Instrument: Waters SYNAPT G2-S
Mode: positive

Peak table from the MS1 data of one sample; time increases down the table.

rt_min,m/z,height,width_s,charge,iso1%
6.30,423.218,3.2e2,40,-,-
6.30,794.722,2.3e2,77,-,-
6.36,347.185,7.1e2,28,-,-
6.36,613.169,5.8e2,57,-,-
6.36,583.294,3.7e2,24,-,-
6.44,752.222,6.7e2,25,-,-
6.44,710.411,5.0e2,32,-,-
6.44,144.928,4.8e2,130,-,-
6.49,446.258,7.4e2,25,-,-
6.49,578.337,6.9e2,33,-,-
6.49,351.139,4.5e2,73,-,-
6.49,527.243,4.1e2,57,-,-
6.49,311.202,3.9e2,73,-,-
6.49,162.092,3.8e2,45,-,-
6.57,341.180,7.0e2,17,-,-
6.57,402.233,6.7e2,17,-,-
6.57,315.177,6.4e2,248,-,-
6.57,555.245,4.9e2,25,-,-
6.57,153.139,4.3e2,49,-,-
6.57,451.215,3.7e2,17,-,-
6.57,327.380,3.6e2,130,-,-
6.63,385.206,6.1e2,28,-,-
6.63,723.510,6.1e2,48,-,-
6.63,621.393,5.7e2,73,-,-
6.63,564.356,5.5e2,102,-,-
6.63,164.007,3.9e2,45,-,-
6.71,343.012,6.6e2,33,-,-
6.71,477.304,5.3e2,28,-,-
6.71,162.008,4.8e2,53,-,-
6.71,325.212,3.4e2,24,-,-
6.77,188.129,5.4e2,80,-,-
6.77,751.566,4.7e2,57,-,-
6.77,290.174,4.0e2,44,-,-
6.77,401.238,3.8e2,20,-,-
6.83,556.439,5.9e2,179,-,-
6.83,297.047,4.9e2,33,-,-
6.83,432.278,4.6e2,82,-,-
6.83,167.154,4.3e2,28,-,-
6.83,307.200,4.3e2,57,-,-
6.83,175.097,4.1e2,33,-,-
